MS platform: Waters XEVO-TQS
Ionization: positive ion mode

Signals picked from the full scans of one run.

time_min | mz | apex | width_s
9.27 | 382.763 | 5.5e7 | 27
9.27 | 382.635 | 4.7e7 | 31
9.27 | 401.260 | 3.8e7 | 33
9.27 | 382.507 | 2.6e7 | 26
9.27 | 330.854 | 2.5e7 | 69
9.27 | 243.231 | 2.2e7 | 65
9.27 | 383.915 | 1.8e7 | 26
9.27 | 383.851 | 1.6e7 | 22
9.27 | 384.171 | 1.5e7 | 26
9.27 | 392.043 | 1.5e7 | 63
9.27 | 384.363 | 1.3e7 | 19
9.29 | 383.467 | 3.5e7 | 27
9.29 | 388.715 | 2.4e7 | 60
9.29 | 383.531 | 2.4e7 | 33
9.29 | 383.979 | 1.6e7 | 31
9.29 | 384.235 | 1.6e7 | 24
9.29 | 229.150 | 1.3e7 | 74
9.31 | 243.039 | 2.2e7 | 73
9.31 | 407.597 | 1.3e7 | 16
9.32 | 383.659 | 2.2e7 | 30
9.32 | 384.043 | 2.0e7 | 24
9.32 | 229.086 | 1.4e7 | 67
9.34 | 270.498 | 1.7e7 | 32
9.34 | 463.665 | 1.5e7 | 25
9.34 | 464.049 | 1.3e7 | 21
9.36 | 386.923 | 1.3e8 | 96
9.36 | 387.115 | 1.3e8 | 96
9.36 | 384.107 | 1.8e7 | 30
9.36 | 286.243 | 1.3e7 | 7
9.36 | 286.179 | 1.3e7 | 8
9.37 | 401.196 | 4.4e7 | 34
9.37 | 463.921 | 1.4e7 | 10
9.37 | 463.793 | 1.3e7 | 14
9.37 | 463.985 | 1.3e7 | 6
9.39 | 405.484 | 1.3e8 | 103
9.39 | 399.468 | 1.7e7 | 32
9.42 | 218.910 | 1.3e8 | 12
9.42 | 219.166 | 1.3e8 | 12
9.42 | 219.102 | 1.3e8 | 13
9.42 | 218.846 | 1.3e8 | 12
9.42 | 219.230 | 1.3e8 | 12
9.42 | 219.038 | 1.3e8 | 12
9.42 | 218.974 | 1.3e8 | 13
9.42 | 218.782 | 1.3e8 | 12
9.44 | 218.654 | 1.3e8 | 11
9.44 | 218.717 | 1.3e8 | 12
9.44 | 219.294 | 1.3e8 | 12
9.44 | 276.706 | 1.6e7 | 5
9.44 | 276.642 | 1.5e7 | 4
9.46 | 218.525 | 1.3e8 | 8
9.46 | 218.590 | 1.3e8 | 9
9.46 | 404.588 | 1.3e8 | 112
9.46 | 219.358 | 1.3e8 | 11
9.46 | 219.422 | 1.3e8 | 8
9.46 | 219.486 | 1.1e8 | 7
9.46 | 219.550 | 7.4e7 | 7
9.46 | 218.461 | 6.1e7 | 6
9.46 | 219.614 | 5.8e7 | 7
9.46 | 219.998 | 5.7e7 | 6
9.46 | 220.126 | 5.6e7 | 7
9.46 | 220.190 | 5.4e7 | 7
9.46 | 219.742 | 5.3e7 | 6
9.46 | 219.806 | 5.2e7 | 7
9.46 | 219.934 | 5.2e7 | 7
9.46 | 219.678 | 5.1e7 | 6
9.46 | 219.870 | 5.0e7 | 7
9.46 | 220.254 | 5.0e7 | 7
9.46 | 220.062 | 5.0e7 | 8
9.46 | 220.318 | 4.6e7 | 7
9.46 | 220.382 | 3.4e7 | 7
9.46 | 277.026 | 2.1e7 | 4
9.46 | 277.218 | 2.1e7 | 4
9.46 | 277.090 | 2.1e7 | 5
9.46 | 220.446 | 2.0e7 | 5
9.46 | 277.154 | 2.0e7 | 5
9.46 | 276.898 | 1.9e7 | 4
9.46 | 276.962 | 1.8e7 | 5
9.46 | 277.282 | 1.8e7 | 5
9.46 | 276.770 | 1.6e7 | 4
9.46 | 276.834 | 1.5e7 | 4
9.61 | 656.129 | 1.4e7 | 10
9.61 | 655.873 | 1.3e7 | 8
9.62 | 148.696 | 3.2e7 | 22
9.62 | 148.760 | 3.1e7 | 23
9.62 | 148.440 | 2.8e7 | 21
9.62 | 149.272 | 1.6e7 | 22
9.62 | 655.937 | 1.3e7 | 7
9.64 | 148.952 | 3.4e7 | 23
9.64 | 148.888 | 3.3e7 | 24
9.64 | 149.016 | 3.2e7 | 24
9.64 | 149.080 | 3.1e7 | 23
9.64 | 149.144 | 2.8e7 | 23
9.64 | 149.208 | 2.2e7 | 23
9.64 | 148.376 | 1.9e7 | 20
9.66 | 148.568 | 2.9e7 | 22
9.66 | 148.504 | 2.7e7 | 21
9.67 | 328.742 | 1.6e7 | 10
9.69 | 326.886 | 2.0e7 | 9
9.69 | 327.078 | 1.7e7 | 10
9.69 | 326.502 | 1.6e7 | 10
